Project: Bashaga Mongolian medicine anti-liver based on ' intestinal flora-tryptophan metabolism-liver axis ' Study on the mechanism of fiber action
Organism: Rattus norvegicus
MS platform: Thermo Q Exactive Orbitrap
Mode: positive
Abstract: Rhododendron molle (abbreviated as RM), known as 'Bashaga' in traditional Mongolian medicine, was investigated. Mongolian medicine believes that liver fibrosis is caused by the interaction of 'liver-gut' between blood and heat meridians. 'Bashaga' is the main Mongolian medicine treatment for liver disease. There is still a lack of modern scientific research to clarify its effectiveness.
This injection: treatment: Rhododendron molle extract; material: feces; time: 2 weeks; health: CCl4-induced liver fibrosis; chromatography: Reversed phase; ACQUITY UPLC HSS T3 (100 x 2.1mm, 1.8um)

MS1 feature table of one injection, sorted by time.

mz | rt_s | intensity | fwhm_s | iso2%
148.0605 | 136 | 6.3e5 | 17 | -
136.9533 | 138 | 6.8e5 | 35 | -
172.1081 | 138 | 4.2e5 | 11 | -
157.9900 | 138 | 3.9e5 | 17 | -
218.0110 | 138 | 3.1e5 | 13 | -
208.1181 | 138 | 3.0e5 | 22 | -
119.9512 | 138 | 2.6e5 | 54 | -
251.0212 | 138 | 2.3e5 | 17 | -
188.1031 | 138 | 2.0e5 | 11 | -
242.8919 | 138 | 2.0e5 | 54 | -
125.0028 | 138 | 1.9e5 | 47 | -
224.1394 | 140 | 5.0e5 | 19 | -
151.9376 | 140 | 3.6e5 | 56 | -
295.8707 | 140 | 3.3e5 | 37 | -
162.0762 | 142 | 6.9e5 | 17 | -
166.0500 | 142 | 2.4e5 | 17 | -
160.1333 | 146 | 2.5e6 | 9 | -
189.1235 | 146 | 1.7e6 | 9 | -
146.1540 | 146 | 1.5e6 | 11 | -
130.0864 | 146 | 1.4e6 | 9 | -
220.1180 | 146 | 1.4e6 | 9 | -
115.0506 | 146 | 1.4e6 | 9 | -
154.0864 | 146 | 1.0e6 | 9 | -
217.1297 | 146 | 1.0e6 | 6 | -
146.1176 | 146 | 1.0e6 | 11 | -
162.1125 | 146 | 8.5e5 | 9 | -
204.1231 | 146 | 8.3e5 | 11 | -
266.1598 | 146 | 7.7e5 | 11 | -
144.1020 | 146 | 7.2e5 | 9 | -
258.1085 | 146 | 6.8e5 | 11 | -
217.1547 | 146 | 6.4e5 | 13 | -
186.1125 | 146 | 6.3e5 | 9 | -
206.1025 | 146 | 6.3e5 | 26 | -
133.0609 | 146 | 6.2e5 | 9 | -
204.0439 | 146 | 5.7e5 | 9 | -
152.0707 | 146 | 5.6e5 | 15 | -
137.0593 | 146 | 5.5e5 | 11 | -
234.1337 | 146 | 5.3e5 | 11 | -
230.1136 | 146 | 5.2e5 | 11 | -
288.1442 | 146 | 5.2e5 | 24 | -
231.1703 | 146 | 4.8e5 | 9 | -
173.0923 | 146 | 4.8e5 | 9 | -
219.1340 | 146 | 4.5e5 | 9 | -
389.1918 | 146 | 4.4e5 | 6 | -
160.0969 | 146 | 4.3e5 | 15 | -
169.9900 | 146 | 3.9e5 | 9 | -
320.1451 | 146 | 3.9e5 | 9 | -
236.1492 | 146 | 3.9e5 | 17 | -
199.1190 | 146 | 3.7e5 | 11 | -
314.0691 | 146 | 3.7e5 | 6 | -
203.1026 | 146 | 3.6e5 | 9 | -
276.1554 | 146 | 3.6e5 | 15 | -
262.1286 | 146 | 3.3e5 | 11 | -
146.0925 | 146 | 3.1e5 | 9 | -
180.0768 | 146 | 3.0e5 | 13 | -
308.1273 | 146 | 3.0e5 | 9 | -
210.0761 | 146 | 2.9e5 | 6 | -
232.0816 | 146 | 2.9e5 | 13 | -
336.1652 | 146 | 2.9e5 | 13 | -
293.1704 | 146 | 2.8e5 | 9 | -
170.0812 | 146 | 2.8e5 | 17 | -
437.2129 | 146 | 2.7e5 | 11 | -
159.1129 | 146 | 2.7e5 | 9 | -
322.1496 | 146 | 2.6e5 | 13 | -
176.0919 | 146 | 2.5e5 | 15 | -
150.0776 | 146 | 2.5e5 | 13 | -
130.0976 | 146 | 2.5e5 | 15 | -
157.0973 | 146 | 2.5e5 | 6 | -
233.1130 | 146 | 2.5e5 | 11 | -
128.0820 | 146 | 2.4e5 | 7 | -
203.1138 | 146 | 2.3e5 | 9 | -
241.9744 | 146 | 2.2e5 | 11 | -
190.0169 | 146 | 2.0e5 | 9 | -
250.1284 | 146 | 1.8e5 | 11 | -
301.1506 | 146 | 1.8e5 | 13 | -
126.0917 | 146 | 1.8e5 | 11 | -
202.1076 | 146 | 1.8e5 | 13 | -
264.1442 | 149 | 2.4e6 | 13 | -
246.1336 | 149 | 2.4e6 | 13 | -
238.1550 | 149 | 2.1e6 | 11 | -
184.9646 | 149 | 1.4e6 | 11 | -
225.9910 | 149 | 1.1e6 | 9 | -
230.9700 | 149 | 1.0e6 | 9 | -
202.9750 | 149 | 9.4e5 | 9 | -
174.1126 | 149 | 8.7e5 | 13 | -
192.1596 | 149 | 6.6e5 | 9 | -
222.0874 | 149 | 4.6e5 | 13 | -
315.1549 | 149 | 4.0e5 | 11 | -
263.1601 | 149 | 3.6e5 | 11 | -
195.1129 | 149 | 2.9e5 | 11 | -
253.9859 | 149 | 2.8e5 | 9 | -
187.0026 | 149 | 2.8e5 | 13 | -
232.1181 | 149 | 2.8e5 | 13 | -
353.2069 | 149 | 2.8e5 | 13 | -
307.1498 | 149 | 2.7e5 | 13 | -
241.1295 | 149 | 2.7e5 | 9 | -
158.1177 | 149 | 2.6e5 | 11 | -
210.9640 | 149 | 2.1e5 | 9 | -
168.9922 | 149 | 2.0e5 | 11 | -
191.0245 | 149 | 1.9e5 | 7 | -
214.9976 | 149 | 1.7e5 | 9 | -
200.2373 | 151 | 2.2e6 | 9 | -
128.9510 | 151 | 1.9e6 | 15 | -
154.0612 | 151 | 1.2e6 | 11 | -
207.9805 | 151 | 4.3e5 | 9 | -
139.9822 | 153 | 2.2e5 | 35 | -
136.0216 | 153 | 1.7e5 | 50 | -
158.9615 | 155 | 2.4e6 | 60 | -
137.0711 | 155 | 2.0e6 | 13 | -
336.1552 | 155 | 9.7e5 | 19 | -
104.0533 | 155 | 8.5e5 | 11 | -
277.1393 | 155 | 6.3e5 | 23 | -
168.1133 | 155 | 6.2e5 | 13 | -
244.9857 | 155 | 3.7e5 | 9 | -
176.9720 | 155 | 3.3e5 | 39 | -
127.0505 | 155 | 2.8e5 | 11 | -
249.1445 | 155 | 2.1e5 | 13 | -
145.0607 | 155 | 2.1e5 | 9 | -
151.0183 | 155 | 2.0e5 | 65 | -
151.0354 | 155 | 2.0e5 | 11 | -
145.1335 | 155 | 1.9e5 | 9 | -
274.1033 | 157 | 1.1e6 | 19 | -
121.0400 | 157 | 9.8e5 | 13 | -
148.0186 | 157 | 4.0e5 | 93 | -
203.9591 | 157 | 1.9e5 | 45 | -
174.9534 | 157 | 1.9e5 | 11 | -
118.1230 | 161 | 5.3e5 | 11 | -
141.9533 | 161 | 4.7e5 | 21 | -
126.0916 | 164 | 2.5e6 | 10 | -
250.1551 | 164 | 2.5e6 | 8 | -
143.1181 | 164 | 2.3e6 | 6 | -
223.1079 | 164 | 2.2e6 | 13 | -
146.1177 | 164 | 2.0e6 | 10 | -
188.0919 | 164 | 2.0e6 | 15 | -
220.1004 | 164 | 2.0e6 | 8 | -
245.1860 | 164 | 1.8e6 | 6 | -
171.1493 | 164 | 1.8e6 | 15 | -
169.0358 | 164 | 1.5e6 | 6 | -
234.1336 | 164 | 1.3e6 | 13 | -
174.0763 | 164 | 1.3e6 | 8 | -
204.0869 | 164 | 1.3e6 | 10 | -
278.1248 | 164 | 1.2e6 | 6 | -
203.1393 | 164 | 1.2e6 | 13 | -
190.1075 | 164 | 1.1e6 | 10 | -
231.1341 | 164 | 1.1e6 | 15 | -
247.1652 | 164 | 1.1e6 | 8 | -
226.1186 | 164 | 1.0e6 | 17 | -
186.1239 | 164 | 1.0e6 | 8 | -
188.1282 | 164 | 9.9e5 | 21 | -
282.1337 | 164 | 9.7e5 | 13 | -
248.1242 | 164 | 9.5e5 | 10 | -
242.1024 | 164 | 9.1e5 | 15 | -
163.0616 | 164 | 8.6e5 | 8 | -
275.1602 | 164 | 7.9e5 | 13 | -
102.1282 | 164 | 7.7e5 | 6 | -
216.1708 | 164 | 7.7e5 | 8 | -
236.1130 | 164 | 7.6e5 | 8 | -
331.1611 | 164 | 7.4e5 | 8 | -
305.1345 | 164 | 7.3e5 | 19 | -
200.1283 | 164 | 7.0e5 | 13 | -
268.1545 | 164 | 6.9e5 | 11 | -
320.1452 | 164 | 6.8e5 | 13 | -
318.1549 | 164 | 6.5e5 | 8 | -
250.1648 | 164 | 6.2e5 | 8 | -
275.1238 | 164 | 6.1e5 | 19 | -
158.1178 | 164 | 6.1e5 | 19 | -
202.1188 | 164 | 5.8e5 | 8 | -
703.2764 | 164 | 5.6e5 | 13 | -
112.0510 | 164 | 5.6e5 | 17 | -
288.1555 | 164 | 5.5e5 | 19 | -
167.0700 | 164 | 5.5e5 | 15 | -
185.1287 | 164 | 5.4e5 | 17 | -
316.1503 | 164 | 5.4e5 | 11 | -
291.1377 | 164 | 5.2e5 | 15 | -
280.1755 | 164 | 5.0e5 | 8 | -
123.0556 | 164 | 4.9e5 | 15 | -
228.0979 | 164 | 4.6e5 | 10 | -
228.0868 | 164 | 4.5e5 | 25 | -
276.1557 | 164 | 4.1e5 | 8 | -
186.9564 | 164 | 3.7e5 | 60 | -
306.1451 | 164 | 3.4e5 | 32 | -
282.1197 | 164 | 2.9e5 | 13 | -
230.1389 | 166 | 2.5e6 | 11 | -
267.1341 | 166 | 2.4e6 | 15 | -
130.0501 | 166 | 2.0e6 | 8 | -
218.0847 | 166 | 1.9e6 | 8 | -
227.1392 | 166 | 1.8e6 | 15 | -
200.1032 | 166 | 1.8e6 | 11 | -
138.0551 | 166 | 1.7e6 | 13 | -
248.1494 | 166 | 1.4e6 | 8 | -
247.1291 | 166 | 1.4e6 | 11 | -
168.0657 | 166 | 1.3e6 | 13 | -
202.1439 | 166 | 1.3e6 | 15 | -
217.1185 | 166 | 1.3e6 | 15 | -
187.1078 | 166 | 1.3e6 | 10 | -
272.1241 | 166 | 1.3e6 | 11 | -
243.1341 | 166 | 1.3e6 | 15 | -
170.0813 | 166 | 1.3e6 | 15 | -
362.1921 | 166 | 1.3e6 | 8 | -
273.1446 | 166 | 1.2e6 | 13 | -
